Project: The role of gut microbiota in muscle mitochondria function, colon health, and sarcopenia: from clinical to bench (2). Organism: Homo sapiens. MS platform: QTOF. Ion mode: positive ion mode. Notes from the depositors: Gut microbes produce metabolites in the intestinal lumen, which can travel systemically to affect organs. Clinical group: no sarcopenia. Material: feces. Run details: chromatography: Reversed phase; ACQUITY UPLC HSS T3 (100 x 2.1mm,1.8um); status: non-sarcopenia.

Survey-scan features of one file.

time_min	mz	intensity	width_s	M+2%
0.16	923.0	4.1e4	18	-
0.36	922.0	3.1e5	12	-
0.43	923.0	3.9e4	3	-
0.56	922.0	3.0e5	3	-
0.62	922.0	3.0e5	12	-
0.69	345.0	3.9e3	2	16
0.69	141.1	2.1e3	2	-
0.69	361.0	8.5e3	3	18
0.70	279.0	9.9e3	3	20
0.70	376.9	9.3e3	3	23
0.70	136.9	8.6e3	3	-
0.70	285.0	3.1e3	3	-
0.70	300.9	3.0e3	3	-
0.70	540.9	2.6e3	2	30
0.70	525.0	2.6e3	3	-
0.70	443.0	2.5e3	3	17
0.70	218.9	2.0e3	3	-
0.71	458.9	2.3e3	3	28
0.71	392.9	2.0e3	3	-
0.71	316.9	2.0e3	3	-
0.74	146.2	3.0e3	3	-
0.74	296.1	2.0e3	2	-
0.76	188.2	6.6e3	2	-
0.77	145.2	1.8e4	3	-
0.78	203.1	1.2e4	2	-
0.78	376.9	3.1e3	3	-
0.79	136.9	2.6e3	3	-
0.80	160.1	4.2e3	1	-
0.81	104.1	6.6e4	3	-
0.81	170.1	6.4e4	2	4
0.81	301.2	2.3e4	2	5
0.81	235.2	1.7e4	2	-
0.81	165.1	1.4e4	1	-
0.81	132.1	9.9e3	1	-
0.81	187.1	4.1e3	2	-
0.82	285.2	2.4e4	2	13
0.82	154.1	2.3e4	2	-
0.82	94.1	1.3e4	3	-
0.82	101.1	9.2e3	2	6
0.82	182.1	6.4e3	2	-
0.82	146.1	6.3e3	1	-
0.82	179.1	5.8e3	1	-
0.82	297.2	4.8e3	2	-
0.82	313.2	3.5e3	2	-
0.82	166.1	3.2e3	2	-
0.82	161.1	3.1e3	2	-
0.82	291.1	2.6e3	1	-
0.82	124.0	2.3e3	2	-
0.82	246.2	1.9e3	2	-
0.83	922.0	1.4e5	12	-
0.83	165.1	5.0e4	2	-
0.83	188.2	1.5e4	2	7
0.83	146.1	1.1e4	2	-
0.83	138.1	6.6e3	2	-
0.83	114.1	3.4e3	2	-
0.83	263.2	1.8e3	2	-
0.84	132.1	7.3e4	2	-
0.84	118.1	2.4e4	2	-
0.84	101.1	1.8e4	2	3
0.84	100.1	1.3e4	2	-
0.84	291.2	1.0e4	2	-
0.84	144.1	9.9e3	2	-
0.84	194.1	4.1e3	3	-
0.84	124.0	2.1e3	2	-
0.84	226.1	2.0e3	2	-
0.84	296.2	1.8e3	2	-
0.84	303.2	1.7e3	1	-
0.84	55.1	1.7e3	3	-
0.84	160.1	3.3e5	2	-
0.84	230.2	5.3e4	1	-
0.84	146.1	1.5e4	2	-
0.84	229.2	7.5e3	2	-
0.84	130.1	2.7e3	2	-
0.84	128.1	1.6e3	3	-
0.85	138.1	3.1e3	2	-
0.85	245.1	1.6e3	3	-
0.86	170.1	1.5e4	2	-
0.86	263.1	1.9e3	2	-
0.87	84.1	3.9e3	3	-
0.87	91.0	2.0e3	2	-
0.88	146.2	3.4e4	2	2
0.88	72.1	2.0e4	2	2
0.88	129.1	4.8e3	3	-
0.88	112.1	2.3e3	2	-
0.88	83.0	2.0e3	2	-
0.89	381.0	1.2e4	3	-
0.89	303.0	3.9e3	3	-
0.89	119.1	2.5e3	2	-
0.89	129.5	2.4e3	3	-
0.89	401.0	2.2e3	3	25
0.89	245.2	2.0e3	4	-
0.89	255.0	1.6e5	5	5
0.89	239.0	1.0e5	5	16
0.89	161.0	2.8e4	5	12
0.89	397.0	1.4e4	3	11
0.89	319.0	1.1e4	3	15
0.89	335.0	9.0e3	2	-
0.89	413.0	6.7e3	2	8
0.89	333.0	2.2e3	5	-
0.89	243.0	2.0e3	6	-
0.89	210.1	1.9e3	2	-
0.89	90.5	1.8e3	6	-
0.89	417.0	1.8e3	3	-
0.90	177.0	1.1e5	5	2
0.90	99.0	2.3e4	5	25
0.90	145.2	2.1e4	2	-
0.90	86.1	1.7e4	3	-
0.90	90.0	1.2e4	5	-
0.90	129.0	9.3e3	6	-
0.90	259.0	5.3e3	5	-
0.90	130.0	2.7e3	6	-
0.90	75.0	1.6e3	6	-
0.91	188.2	1.1e5	4	-
0.91	202.2	1.0e4	2	-
0.91	171.1	5.4e3	4	-
0.91	82.5	5.2e3	6	-
0.91	59.0	5.0e3	12	-
0.91	121.5	4.2e3	6	-
0.91	181.0	2.2e3	5	-
0.91	309.2	2.2e3	2	-
0.92	287.2	1.7e4	2	-
0.92	137.0	6.5e3	13	-
0.92	90.5	5.3e3	12	-
0.92	91.0	2.6e3	4	-
0.93	98.0	1.7e4	12	-
0.93	129.5	1.6e3	3	-
0.94	94.1	1.9e4	1	-
0.94	258.0	2.2e3	8	-
0.95	114.1	9.2e3	3	-
0.96	118.1	4.6e4	4	-
0.96	101.1	3.2e4	4	-
0.96	100.1	2.6e4	3	5
0.96	123.1	2.0e4	2	-
0.96	246.2	1.3e4	2	-
0.96	255.1	1.0e4	1	-
0.96	131.1	8.7e3	2	-
0.96	114.1	4.9e3	2	-
0.96	165.1	3.9e3	2	-
0.96	56.1	1.9e3	4	-
0.97	132.1	3.6e3	6	-
0.97	146.1	3.4e3	4	-
0.97	55.1	2.5e3	5	-
0.97	301.3	2.4e3	2	-
0.97	216.2	2.0e3	2	-
0.97	140.1	1.7e3	2	-
0.97	138.1	1.6e3	4	-
0.98	110.1	6.5e3	3	-
0.98	153.1	1.6e3	5	-
0.98	121.1	1.0e4	13	-
0.99	160.1	4.0e5	4	-
0.99	252.0	6.8e3	7	4
0.99	193.0	3.3e3	9	-
0.99	64.0	2.9e3	11	-
0.99	154.1	2.6e3	3	-
0.99	122.1	2.3e3	4	-
1.00	79.0	4.0e5	12	3
1.00	146.1	5.6e3	2	-
1.00	265.1	2.4e3	3	-
1.00	123.1	2.2e3	6	-
1.01	179.1	1.7e4	2	-
1.01	86.1	8.7e3	1	-
1.01	132.1	2.3e3	3	-
1.02	108.1	2.2e3	3	-
1.02	150.1	2.0e3	3	-
1.03	145.1	3.8e4	3	-
1.03	86.1	1.8e4	2	-
1.03	229.2	2.3e3	9	-
1.03	194.1	4.6e3	1	-
1.03	149.1	2.1e3	3	-
1.04	145.1	4.1e4	2	-
1.04	128.1	5.6e3	3	-
1.04	152.1	1.6e3	3	-
1.05	194.1	1.4e4	2	8
1.05	124.1	2.5e3	4	-
1.07	491.2	3.2e3	3	-
1.07	270.2	2.0e3	2	-
1.08	168.1	4.1e3	2	-
1.09	230.2	1.5e5	1	-
1.11	215.1	4.2e3	2	-
1.11	241.2	2.2e3	2	-
1.12	922.0	1.8e5	10	-
1.12	226.1	5.2e4	1	1
1.12	231.2	9.5e3	2	-
1.12	132.1	8.0e3	2	-
1.12	215.1	6.3e3	2	-
1.12	194.1	6.1e3	3	-
1.12	150.1	3.1e3	2	-
1.12	136.1	2.7e3	3	-
1.12	189.1	2.2e3	4	-
1.12	245.2	2.1e3	2	-
1.12	219.1	1.9e3	3	-
1.12	288.2	1.7e3	2	-
1.13	137.0	3.9e4	2	-
1.13	124.0	2.1e4	2	-
1.13	136.1	1.4e4	2	10
1.13	182.1	4.1e3	3	-
1.13	241.2	4.0e3	3	13
1.13	112.1	2.2e3	3	-
1.13	152.1	2.0e3	2	-
1.13	245.2	2.0e3	2	-
1.13	145.1	1.5e4	1	-
1.13	128.1	2.6e3	3	-
1.13	159.0	2.2e3	2	-
1.14	99.0	2.2e4	2	-
1.14	162.1	9.6e3	3	-
1.14	231.2	2.5e3	2	-
1.14	258.2	2.2e3	2	-
1.15	220.1	4.4e3	5	-
1.15	166.1	2.7e3	3	-
1.15	259.1	1.7e3	2	-
1.15	288.2	1.6e3	3	-
1.15	337.1	1.6e3	2	-
1.16	241.2	3.2e3	3	-
1.17	162.1	3.1e3	3	-
1.17	274.0	3.1e3	6	-
1.17	196.1	2.0e3	5	-
1.18	153.0	2.6e4	3	-
1.18	165.1	1.2e4	5	-
1.18	142.1	8.8e3	1	-
1.18	125.0	8.7e3	2	-
1.18	97.0	4.3e3	3	-
1.18	170.1	3.9e3	3	-
1.18	337.1	2.1e3	2	-
1.18	159.1	2.0e5	3	1
1.18	143.1	5.8e3	3	-
1.18	125.1	4.5e3	4	-
1.18	97.1	3.9e3	4	-
1.18	374.1	3.0e3	3	-
1.18	118.1	2.9e3	7	-
1.18	181.0	2.6e3	4	-
1.18	359.1	2.4e3	3	-
1.18	101.1	2.1e3	3	-
1.18	69.1	1.9e3	4	-
1.19	202.1	1.6e5	2	-
1.19	86.1	4.4e4	3	-
1.19	132.1	2.2e4	3	-
1.20	228.2	1.9e5	3	-
1.20	226.2	7.6e3	4	-
1.20	184.1	5.6e3	5	-
1.20	259.0	3.1e3	5	19
1.20	210.1	2.6e3	3	-
1.20	166.1	2.5e3	6	-
1.21	122.1	4.5e3	7	-
1.21	143.1	4.2e3	3	-
1.22	229.2	7.5e4	3	-
1.22	143.1	3.1e3	3	-
1.23	922.0	1.7e5	6	-
1.24	161.0	2.7e3	4	-
1.25	166.1	2.2e4	4	-
1.26	159.0	1.7e3	2	-
1.27	137.0	1.9e4	1	-
1.27	165.1	4.6e3	18	-
1.27	160.2	2.2e3	2	-
1.28	307.0	2.4e3	4	-
1.28	159.0	2.1e3	2	-
1.29	137.0	4.1e4	3	-
1.29	189.0	6.0e3	3	-
1.29	291.1	4.9e3	4	-
1.29	269.1	3.7e3	4	-
1.30	99.0	3.9e4	5	-
1.31	244.2	1.3e4	2	4
1.31	152.1	4.0e3	4	-
1.32	284.1	1.7e3	4	-
1.33	160.1	3.0e3	3	-
1.33	245.2	1.8e3	4	-
1.35	86.1	3.0e3	5	-
1.37	160.1	2.9e3	3	-
1.39	151.1	3.0e3	4	-
1.40	72.1	1.6e3	15	-
1.41	123.1	8.2e3	3	-
1.42	160.1	2.6e3	8	-
1.42	86.1	1.6e3	5	-
1.43	137.0	3.9e3	4	-
1.43	434.2	7.6e4	2	-
1.45	217.2	2.4e3	7	-
1.45	225.1	1.6e3	4	-
1.48	434.2	1.3e5	5	5
1.48	259.0	3.2e3	8	-
1.48	228.2	5.6e4	4	1
1.49	152.1	2.4e3	6	-
1.50	922.0	1.8e5	25	-
1.54	204.1	3.6e3	6	17
1.54	190.9	1.9e3	5	-
1.57	99.0	5.1e4	16	-
1.60	264.1	2.2e3	4	-
1.61	165.1	2.0e3	7	-
1.63	215.0	3.2e3	28	-
1.64	159.0	3.9e3	31	-
1.64	124.0	3.0e3	40	-
1.65	140.0	6.2e3	40	-
1.66	101.9	2.5e3	29	-
1.66	173.0	2.0e3	30	-
1.67	99.0	5.7e4	7	-
1.67	174.0	1.2e4	29	-
1.67	114.9	8.5e3	29	-
1.67	203.1	2.8e3	2	-
1.68	72.9	4.1e3	31	-
1.69	272.2	1.8e4	6	-
1.69	156.0	6.5e3	39	-
1.69	150.1	2.3e3	4	-
1.70	922.0	1.7e5	3	-
1.70	268.1	1.5e5	4	1
1.70	136.1	2.2e4	4	-
1.71	132.1	1.6e3	9	-
1.72	203.1	3.5e3	4	-
1.72	276.1	2.7e3	4	-
1.72	86.1	1.7e3	5	-
1.73	232.0	3.7e3	4	-
1.74	157.0	6.1e3	10	-
1.74	203.1	2.6e3	4	-
1.74	101.1	1.8e3	6	-
1.76	228.2	2.9e3	3	-
1.78	173.1	3.9e3	4	-
1.78	276.1	3.6e3	5	-
1.78	253.1	3.3e3	2	-
1.79	252.1	2.3e4	3	-
1.79	298.1	2.5e3	3	-
1.79	195.1	2.5e3	4	-
1.79	173.2	2.3e3	3	-
1.80	922.0	1.6e5	2	-
1.80	70.1	2.9e3	3	-
1.81	120.1	3.0e5	3	-
1.81	166.1	2.5e5	3	-
1.81	103.1	2.3e4	3	5
1.81	131.0	8.7e3	3	-
1.81	77.0	6.7e3	3	-
1.81	107.0	5.3e3	3	-
1.81	79.1	2.7e3	3	-
1.81	91.1	2.4e3	3	-
1.81	93.1	2.1e3	3	-
1.81	383.1	2.0e3	5	-
1.81	350.2	1.6e3	4	-
1.82	260.2	4.1e3	4	-
1.82	149.1	3.1e3	3	-
1.82	158.1	3.6e3	5	-
1.82	180.1	2.0e3	5	-
1.83	209.1	2.0e3	4	15
1.84	922.0	1.6e5	2	-
1.84	299.0	3.3e3	7	-
1.84	227.1	2.7e3	4	-
1.84	291.1	2.3e3	4	-
1.85	269.1	3.3e3	4	-
1.85	310.2	2.0e3	3	-
1.85	189.1	1.9e3	2	-
1.86	272.2	2.4e5	3	1
1.86	167.1	5.5e3	3	-
1.86	233.1	3.8e3	7	-
1.86	86.1	1.9e3	9	-
1.86	132.1	1.9e3	8	-
1.87	228.2	8.0e3	4	-
1.87	127.0	3.1e3	3	-
1.88	203.1	5.7e3	3	-
1.89	922.0	1.6e5	22	-
1.89	288.1	2.8e3	4	-
1.90	159.0	3.2e3	4	-
1.91	99.0	4.9e4	4	-
1.91	174.0	9.2e3	6	-
1.91	215.0	2.4e3	43	-
1.92	258.2	1.6e3	3	-
1.94	82.1	3.7e3	2	-
1.95	372.1	3.2e3	2	14
1.96	100.1	1.1e6	4	-
1.96	122.1	5.0e4	4	-
1.96	198.0	3.4e4	4	2
1.96	297.1	2.1e4	3	-
1.96	273.0	6.8e3	4	-
1.96	281.1	5.8e3	3	14
1.96	396.2	5.3e3	3	-
1.96	399.2	4.8e3	3	-
1.96	300.1	4.4e3	3	-
1.96	82.1	4.2e3	3	-
1.96	214.0	4.1e3	4	-
1.96	119.0	3.7e3	3	-
1.96	201.0	2.8e3	4	-
1.96	312.1	2.6e3	3	-
1.96	313.1	2.4e3	3	17
1.96	213.0	2.4e3	4	-
1.96	138.0	2.3e3	4	-
1.96	380.2	2.1e3	3	15
1.96	168.6	1.8e3	3	-
1.96	199.0	1.8e3	4	-
1.96	72.1	1.6e3	5	-
1.97	182.1	2.7e3	4	21
1.97	69.5	2.6e3	4	-
1.97	101.1	3.0e4	4	-
1.98	99.0	3.6e4	3	-
2.01	231.2	3.2e3	4	-
2.02	101.1	5.3e3	2	-
2.02	217.1	1.1e4	3	-
2.02	195.1	5.6e3	3	-
2.06	99.0	4.8e4	4	-
2.06	220.1	2.4e4	3	-
2.06	242.1	9.4e3	3	-
2.08	79.0	6.7e3	22	-
2.09	99.0	5.1e4	2	-
2.10	370.2	6.7e3	4	-
2.10	157.0	3.4e3	45	-
2.12	99.0	5.0e4	2	-
2.14	271.1	9.6e3	3	-
2.14	293.1	5.4e3	3	-
